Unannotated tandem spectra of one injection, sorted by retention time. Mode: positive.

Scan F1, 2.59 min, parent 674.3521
(147.050,12); (227.084,4); (233.111,14); (244.112,100); (245.115,13); (261.108,8)
(268.151,5); (407.186,4); (504.241,15); (505.243,5)

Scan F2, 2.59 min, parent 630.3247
(147.050,18); (217.101,9); (240.118,7); (244.112,100); (245.114,14); (341.172,10)
(369.183,7); (387.196,7); (391.191,10); (630.325,20)

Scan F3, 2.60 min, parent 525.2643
(70.027,9); (110.040,4); (130.021,9); (147.050,35); (183.128,3); (217.099,4)
(227.084,13); (244.112,100); (245.116,17); (314.160,5)

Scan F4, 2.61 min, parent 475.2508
(70.027,19); (116.040,24); (136.048,58); (169.110,52); (197.107,59); (233.111,100)
(234.114,19); (261.108,49); (279.120,31); (376.178,17)

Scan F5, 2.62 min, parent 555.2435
(70.027,9); (120.051,17); (136.048,25); (147.050,10); (183.127,7); (211.125,12)
(244.112,48); (245.097,100); (246.100,16); (283.130,14)

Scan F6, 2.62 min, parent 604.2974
(136.048,49); (169.110,67); (197.108,63); (227.084,81); (233.111,72); (261.108,100)
(326.160,92); (360.183,42); (489.230,83); (604.296,51)

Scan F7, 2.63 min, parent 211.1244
(70.026,35); (86.061,22); (98.027,30); (114.061,10); (138.100,55); (153.040,15)
(154.048,100); (155.129,19); (183.127,38); (211.125,46)

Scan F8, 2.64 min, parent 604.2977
(136.048,63); (169.110,72); (197.108,71); (227.085,87); (233.111,77); (261.108,100)
(326.160,91); (360.183,40); (489.231,77); (604.297,46)

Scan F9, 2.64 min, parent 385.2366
(70.027,24); (86.061,10); (110.039,5); (127.058,49); (155.056,42); (156.059,5)
(169.110,9); (215.120,100); (216.123,14); (272.146,21)

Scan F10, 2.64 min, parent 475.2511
(70.027,23); (116.040,27); (136.048,61); (169.109,57); (197.107,58); (233.111,100)
(234.114,20); (261.108,47); (279.119,34); (376.178,16)

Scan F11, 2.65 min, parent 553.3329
(70.027,8); (120.051,8); (136.048,12); (147.050,22); (183.127,16); (211.124,25)
(227.085,7); (244.112,100); (245.097,45); (553.333,10)

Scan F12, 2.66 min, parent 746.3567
(217.115,61); (226.137,18); (244.149,98); (245.152,12); (259.059,20); (475.197,11)
(488.283,15); (682.358,69); (683.360,30); (746.357,100)

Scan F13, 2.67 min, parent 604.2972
(136.048,54); (169.110,65); (197.108,72); (227.084,85); (233.111,76); (261.108,100)
(326.160,88); (360.183,41); (489.230,74); (604.297,43)

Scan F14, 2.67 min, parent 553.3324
(70.027,14); (120.051,17); (136.048,24); (147.050,24); (183.126,17); (211.125,29)
(244.112,100); (245.097,94); (246.099,12); (283.130,10)

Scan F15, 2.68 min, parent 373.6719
(70.027,21); (84.044,14); (129.074,19); (147.087,31); (167.057,84); (178.027,21)
(195.055,62); (217.114,48); (244.149,100); (245.151,15)

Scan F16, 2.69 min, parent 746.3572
(217.114,65); (218.118,10); (226.137,17); (244.149,100); (245.152,13); (259.059,19)
(488.282,14); (682.358,62); (683.360,25); (746.356,84)

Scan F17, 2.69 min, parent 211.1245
(70.026,79); (86.061,22); (98.027,39); (114.060,45); (138.100,90); (154.048,100)
(155.129,21); (166.099,18); (183.126,45); (211.125,96)

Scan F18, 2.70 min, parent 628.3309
(155.056,28); (186.102,20); (187.049,11); (243.117,18); (256.112,8); (284.110,56)
(285.114,10); (302.123,9); (415.212,100); (416.215,25)

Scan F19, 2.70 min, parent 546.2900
(70.027,9); (116.040,11); (136.048,11); (143.091,9); (233.111,100); (234.114,18)
(261.108,54); (262.111,11); (279.119,17); (376.178,17)

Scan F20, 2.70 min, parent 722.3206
(226.101,6); (267.101,8); (295.098,5); (323.159,8); (328.155,6); (331.150,19)
(392.156,8); (428.208,100); (429.210,23); (722.321,6)

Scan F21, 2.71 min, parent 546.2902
(70.027,12); (116.040,12); (136.048,16); (143.091,11); (233.111,100); (234.114,17)
(261.108,48); (262.111,10); (279.120,17); (376.178,16)

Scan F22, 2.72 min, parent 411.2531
(70.027,15); (112.081,11); (141.112,13); (153.076,100); (154.080,11); (169.110,61)
(181.074,31); (197.108,40); (215.119,80); (298.163,44)

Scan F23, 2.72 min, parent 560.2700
(70.027,9); (120.051,15); (141.075,23); (169.073,40); (217.114,9); (245.097,100)
(246.099,14); (316.154,7); (392.173,9); (560.269,8)

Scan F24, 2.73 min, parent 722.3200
(226.100,6); (267.102,10); (295.098,7); (314.159,8); (323.161,10); (331.150,22)
(341.170,10); (392.155,8); (428.208,100); (429.210,23)

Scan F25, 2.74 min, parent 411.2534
(70.027,17); (112.081,12); (141.111,15); (153.076,100); (154.080,11); (169.110,53)
(181.075,29); (197.108,34); (215.120,74); (298.163,35)

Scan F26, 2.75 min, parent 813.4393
(183.127,25); (211.125,30); (217.099,49); (244.112,22); (312.180,95); (318.154,48)
(528.300,100); (529.302,31); (597.323,57); (598.326,23)

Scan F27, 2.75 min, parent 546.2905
(70.027,25); (136.047,44); (183.127,79); (189.101,20); (211.124,38); (215.118,30)
(233.111,54); (235.126,19); (261.107,24); (286.162,100)

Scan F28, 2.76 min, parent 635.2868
(147.050,8); (217.113,15); (244.112,63); (245.113,15); (267.103,14); (328.155,9)
(341.172,100); (342.174,24); (360.183,9); (392.156,11)

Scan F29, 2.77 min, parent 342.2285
(70.027,28); (86.061,15); (98.026,2); (110.040,4); (183.127,12); (211.125,3)
(214.097,2); (229.137,100); (230.139,11)

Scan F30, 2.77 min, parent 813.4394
(183.127,25); (211.125,35); (217.099,57); (244.112,44); (294.169,26); (312.180,100)
(318.155,46); (528.300,93); (529.303,31); (597.324,54)

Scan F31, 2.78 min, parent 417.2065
(70.027,14); (116.040,13); (120.051,20); (127.058,100); (128.060,9); (155.056,100)
(156.059,11); (263.123,5); (274.141,5); (302.137,7)

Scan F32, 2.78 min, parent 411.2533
(70.027,32); (139.096,16); (153.076,100); (169.109,69); (181.074,32); (185.142,17)
(197.108,48); (213.141,13); (215.120,86); (298.162,35)

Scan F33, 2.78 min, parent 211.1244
(70.027,58); (72.006,19); (86.061,15); (98.026,56); (114.060,44); (138.100,89)
(154.048,88); (155.130,16); (183.127,54); (211.124,100)

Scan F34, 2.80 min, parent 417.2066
(70.027,13); (116.040,12); (120.051,18); (127.057,100); (128.061,10); (155.056,94)
(156.058,11); (217.114,6); (263.124,4); (302.136,6)

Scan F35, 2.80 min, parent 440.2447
(70.026,22); (86.061,11); (130.021,15); (136.047,11); (147.050,49); (169.110,24)
(227.085,14); (244.112,100); (245.115,20); (342.133,16)

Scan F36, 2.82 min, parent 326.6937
(70.027,37); (86.061,29); (128.078,25); (130.021,35); (147.050,69); (169.110,60)
(185.143,47); (213.140,26); (227.085,31); (244.112,100)

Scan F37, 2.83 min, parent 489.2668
(70.027,37); (116.040,29); (136.048,73); (183.127,57); (211.124,68); (233.111,100)
(234.114,23); (261.108,48); (263.123,30); (279.120,39)

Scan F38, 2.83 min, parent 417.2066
(70.027,17); (116.040,14); (120.050,22); (127.057,100); (128.061,10); (155.056,95)
(156.059,10); (217.114,6); (263.123,5); (302.136,5)

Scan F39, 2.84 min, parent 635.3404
(70.026,7); (195.092,5); (217.100,44); (218.103,6); (245.111,6); (296.147,8)
(314.159,100); (315.162,19); (391.225,5); (419.222,6)

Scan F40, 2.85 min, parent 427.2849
(70.027,21); (86.061,12); (116.040,7); (169.110,27); (183.127,17); (185.142,13)
(197.107,11); (211.124,21); (215.120,100); (216.123,13)

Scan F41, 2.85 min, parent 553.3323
(183.127,15); (211.125,16); (212.083,42); (229.137,100); (230.139,15); (309.134,18)
(325.176,22); (343.187,12); (440.244,21); (553.332,26)

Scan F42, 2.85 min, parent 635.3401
(70.027,7); (183.126,5); (211.125,6); (217.100,43); (218.106,5); (245.111,7)
(296.148,8); (314.159,100); (315.162,18); (419.222,5)

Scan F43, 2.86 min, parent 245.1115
(70.026,19); (98.026,8); (103.022,8); (120.051,63); (153.039,12); (154.048,100)
(155.050,7); (172.088,21); (217.113,11); (245.111,11)

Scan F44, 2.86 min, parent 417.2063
(70.027,24); (86.061,10); (110.040,7); (116.040,17); (120.051,32); (127.058,100)
(128.061,9); (155.055,95); (156.059,10); (217.114,8)

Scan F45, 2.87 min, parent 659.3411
(70.027,6); (171.089,4); (217.115,23); (245.097,100); (246.100,13); (268.151,9)
(392.174,6); (489.230,14); (490.233,5); (657.322,4)

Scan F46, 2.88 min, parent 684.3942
(213.068,8); (215.120,17); (230.096,100); (231.098,13); (243.117,88); (244.120,12)
(329.171,7); (356.208,46); (357.212,11); (455.281,11)

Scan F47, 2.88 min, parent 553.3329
(70.027,11); (183.127,17); (211.124,14); (212.083,44); (229.137,100); (230.139,15)
(309.133,17); (325.176,18); (440.244,16); (553.332,21)

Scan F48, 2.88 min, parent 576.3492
(110.040,38); (116.040,16); (178.111,23); (183.127,68); (211.124,77); (223.137,100)
(224.140,15); (251.134,77); (326.196,37); (576.349,16)

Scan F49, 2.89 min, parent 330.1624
(70.027,77); (120.051,39); (141.075,25); (143.091,38); (148.034,25); (169.073,28)
(171.089,35); (217.115,100); (227.084,23); (245.098,82)

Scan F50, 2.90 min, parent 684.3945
(86.061,10); (213.068,9); (215.120,23); (230.096,94); (231.099,11); (243.117,100)
(244.120,13); (356.209,41); (357.212,9); (455.281,9)

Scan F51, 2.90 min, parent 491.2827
(70.027,12); (136.048,44); (137.051,5); (183.127,5); (229.136,100); (230.140,18)
(235.127,15); (236.130,3); (245.111,4)

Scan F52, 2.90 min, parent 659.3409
(70.026,6); (171.090,4); (217.114,25); (245.097,100); (246.100,14); (268.150,9)
(392.174,6); (489.230,14); (490.234,5); (657.323,11)

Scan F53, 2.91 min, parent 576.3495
(110.040,35); (116.040,15); (178.111,22); (183.127,68); (211.125,73); (223.137,100)
(224.140,15); (244.112,19); (251.134,80); (326.196,32)

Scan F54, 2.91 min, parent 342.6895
(70.027,34); (86.061,73); (110.040,14); (183.091,17); (183.125,22); (185.142,31)
(213.068,24); (215.119,97); (230.095,22); (243.117,100)

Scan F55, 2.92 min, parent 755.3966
(167.058,8); (184.086,12); (212.083,67); (213.087,8); (229.137,100); (230.140,14)
(244.113,12); (316.139,8); (440.245,68); (441.248,19)

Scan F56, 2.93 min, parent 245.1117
(70.027,14); (98.027,24); (103.021,12); (120.051,97); (121.054,7); (153.040,12)
(154.048,100); (172.089,20); (217.114,9); (245.111,8)

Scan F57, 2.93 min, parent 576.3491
(110.040,44); (116.040,18); (178.111,25); (183.127,77); (211.124,80); (223.137,100)
(224.140,17); (244.113,22); (251.134,80); (326.196,36)

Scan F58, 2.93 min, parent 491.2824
(70.027,43); (120.050,41); (136.048,59); (183.127,61); (227.085,23); (229.136,100)
(235.126,20); (245.112,85); (266.099,44); (351.192,32)

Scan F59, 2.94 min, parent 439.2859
(70.027,17); (86.061,8); (98.027,8); (126.026,10); (183.127,21); (211.124,13)
(229.137,100); (230.139,15); (326.196,66); (327.199,15)

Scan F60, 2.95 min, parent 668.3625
(167.057,8); (184.086,12); (195.055,7); (201.103,10); (212.083,56); (229.137,100)
(230.140,14); (343.188,8); (440.244,38); (441.248,11)

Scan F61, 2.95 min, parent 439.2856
(70.027,18); (86.061,8); (98.026,7); (126.026,9); (183.127,20); (211.125,12)
(229.136,100); (230.140,16); (326.196,61); (327.199,15)

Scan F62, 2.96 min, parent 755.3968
(212.083,80); (229.137,100); (230.141,15); (243.117,24); (244.112,71); (245.113,13)
(301.137,29); (356.208,14); (440.244,80); (441.247,20)

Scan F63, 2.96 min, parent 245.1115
(70.027,15); (98.026,26); (103.022,11); (120.051,85); (121.053,5); (126.051,5)
(153.041,11); (154.048,100); (172.088,22); (217.115,8)

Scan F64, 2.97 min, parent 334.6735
(70.027,25); (86.061,25); (141.075,17); (156.076,36); (167.057,42); (184.085,24)
(201.103,100); (212.083,50); (229.137,49); (309.132,16)

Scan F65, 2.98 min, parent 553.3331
(70.027,6); (155.093,5); (183.090,5); (195.092,5); (200.119,27); (228.116,6)
(229.137,84); (230.140,11); (326.196,100); (327.199,23)

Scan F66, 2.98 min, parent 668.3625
(167.057,7); (184.086,12); (201.104,10); (212.083,60); (229.137,100); (230.140,15)
(309.136,7); (343.187,7); (440.244,35); (441.247,10)

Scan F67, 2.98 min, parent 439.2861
(70.027,21); (86.061,10); (98.027,6); (126.026,7); (183.126,32); (211.124,19)
(229.137,100); (230.139,16); (326.196,63); (327.200,15)

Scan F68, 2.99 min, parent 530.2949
(70.027,17); (116.040,20); (173.105,23); (201.102,16); (215.120,43); (217.114,100)
(218.117,18); (245.111,56); (263.123,23); (360.182,14)

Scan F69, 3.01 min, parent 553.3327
(70.027,6); (155.092,5); (183.091,5); (195.091,4); (200.119,26); (228.116,7)
(229.137,87); (230.140,14); (326.196,100); (327.199,23)

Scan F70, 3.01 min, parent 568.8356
(70.027,7); (129.073,6); (133.033,6); (213.067,15); (226.100,20); (230.095,100)
(231.098,13); (339.192,11); (468.241,20); (469.239,6)

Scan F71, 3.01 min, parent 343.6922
(70.026,71); (112.056,30); (155.055,17); (157.083,20); (169.085,46); (186.112,21)
(197.082,40); (214.110,100); (229.136,55); (311.171,21)

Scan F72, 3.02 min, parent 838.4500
(230.096,33); (245.112,13); (252.118,13); (337.213,61); (365.209,71); (366.213,13)
(594.324,100); (595.327,30); (609.339,26); (838.449,70)

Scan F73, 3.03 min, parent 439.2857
(70.027,20); (86.061,15); (116.040,19); (183.127,100); (184.130,15); (211.124,78)
(212.128,13); (229.136,26); (324.217,9); (326.196,11)

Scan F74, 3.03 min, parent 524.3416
(70.026,10); (116.040,17); (169.110,100); (170.113,11); (185.143,22); (197.107,68)
(198.110,9); (213.140,25); (310.200,16); (312.180,14)

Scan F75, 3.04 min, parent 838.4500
(230.096,36); (245.111,14); (252.118,15); (337.213,65); (365.209,71); (366.212,16)
(594.324,100); (595.326,32); (609.339,25); (838.449,74)

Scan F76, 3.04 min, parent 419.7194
(70.027,31); (155.056,63); (183.127,53); (213.068,33); (217.114,41); (230.095,100)
(245.112,24); (252.117,24); (337.212,52); (399.194,23)

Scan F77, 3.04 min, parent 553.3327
(155.093,7); (183.090,8); (200.119,37); (229.137,86); (230.140,11); (263.124,11)
(326.196,100); (327.199,20); (360.182,12); (437.730,8)

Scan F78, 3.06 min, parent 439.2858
(70.027,17); (86.061,17); (116.040,21); (183.127,100); (184.130,14); (211.124,82)
(212.128,11); (229.137,27); (324.216,9); (326.196,10)

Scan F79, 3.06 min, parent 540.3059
(70.027,9); (155.092,14); (183.091,11); (200.119,66); (215.120,100); (216.123,14)
(228.116,11); (308.184,14); (409.236,10); (537.301,11)

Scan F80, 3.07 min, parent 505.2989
(70.027,15); (86.061,8); (110.040,5); (136.048,38); (137.050,4); (183.127,9)
(217.115,3); (229.137,100); (230.140,14); (249.144,12)

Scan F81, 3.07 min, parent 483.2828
(70.027,12); (86.061,7); (183.127,20); (211.125,16); (215.120,100); (216.123,14)
(308.185,14); (312.180,5); (391.225,7); (409.237,8)

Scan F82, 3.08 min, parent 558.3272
(70.027,9); (126.026,5); (171.126,8); (195.092,5); (199.123,5); (263.124,100)
(264.127,20); (360.182,90); (361.185,26); (362.188,3)

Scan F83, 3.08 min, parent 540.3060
(155.092,10); (183.090,9); (200.119,53); (201.104,9); (215.120,100); (216.123,12)
(228.116,8); (308.185,13); (409.237,10); (537.301,11)

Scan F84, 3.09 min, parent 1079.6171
(308.184,16); (537.302,10); (638.351,31); (639.355,10); (852.487,100); (853.489,44)
(854.491,13); (865.482,24); (866.478,15); (1079.615,59)

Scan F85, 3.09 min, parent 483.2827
(70.027,14); (86.061,8); (126.025,5); (183.127,19); (211.124,21); (215.119,100)
(216.124,12); (308.184,16); (391.226,7); (409.236,12)

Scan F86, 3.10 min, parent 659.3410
(70.027,46); (120.050,44); (169.073,42); (183.126,45); (217.113,36); (227.084,53)
(229.136,52); (244.112,77); (344.170,100); (659.337,32)

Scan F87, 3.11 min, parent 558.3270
(70.027,9); (126.026,6); (171.126,8); (195.092,5); (199.123,4); (263.124,100)
(264.127,20); (360.182,86); (361.186,24); (362.188,3)

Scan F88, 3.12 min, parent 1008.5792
(230.095,15); (339.193,16); (468.241,20); (567.312,34); (581.328,18); (680.399,74)
(681.403,22); (779.470,100); (780.471,37); (1008.578,62)

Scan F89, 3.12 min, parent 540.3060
(155.092,8); (183.091,8); (200.119,47); (201.103,15); (215.120,100); (216.123,13)
(228.116,8); (308.185,13); (409.236,11); (537.301,11)

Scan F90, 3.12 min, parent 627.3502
(155.056,25); (217.115,22); (229.137,91); (230.140,13); (245.112,18); (286.163,41)
(383.220,100); (384.223,26); (530.295,10); (627.350,16)

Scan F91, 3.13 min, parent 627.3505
(70.027,9); (155.056,29); (217.115,25); (229.137,100); (230.139,15); (245.112,18)
(286.163,44); (383.221,96); (384.224,24); (627.350,14)

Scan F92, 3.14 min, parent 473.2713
(70.027,19); (120.051,12); (183.127,6); (217.114,35); (218.117,7); (229.137,100)
(230.139,19); (245.112,8); (246.115,2); (376.215,5)

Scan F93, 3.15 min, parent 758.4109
(199.087,9); (217.115,18); (227.085,26); (245.111,13); (268.151,10); (344.172,100)
(345.175,19); (588.302,34); (589.305,13); (758.411,7)

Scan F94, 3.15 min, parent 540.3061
(70.027,14); (86.061,11); (183.127,17); (200.119,33); (201.102,18); (211.124,18)
(215.120,100); (229.136,10); (308.184,15); (310.198,10)

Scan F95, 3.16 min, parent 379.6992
(70.027,29); (143.091,24); (171.089,23); (199.087,31); (217.114,100); (227.084,39)
(229.100,21); (245.112,52); (268.151,27); (344.172,21)

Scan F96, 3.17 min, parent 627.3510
(155.056,32); (217.115,32); (229.137,100); (230.141,16); (245.111,21); (286.162,43)
(383.221,96); (384.223,25); (624.033,14); (627.350,18)

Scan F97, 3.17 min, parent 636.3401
(116.040,13); (120.051,15); (233.111,100); (233.147,17); (234.114,15); (244.112,17)
(261.108,67); (261.144,17); (279.120,18); (376.178,27)

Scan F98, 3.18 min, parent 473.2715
(70.026,36); (116.039,15); (120.051,42); (183.126,29); (197.107,15); (211.125,18)
(217.115,37); (219.131,15); (229.137,100); (245.113,20)

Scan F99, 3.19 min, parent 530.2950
(70.027,11); (120.051,7); (127.058,34); (155.056,46); (156.059,5); (183.127,4)
(229.137,100); (230.140,16); (284.125,8); (302.137,5)

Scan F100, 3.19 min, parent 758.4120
(199.087,11); (217.115,20); (227.085,28); (229.137,7); (245.111,14); (268.150,10)
(344.172,100); (345.175,20); (588.302,28); (589.305,11)

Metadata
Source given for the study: Skin microbe isolates
Instrument: impact HD
This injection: material: culture extract of skin isolate; extract: SPE HLB, 100% MeOH elution; setting: human skin isolate; medium: TSB
Study: Human Skin Microbiome Isolates
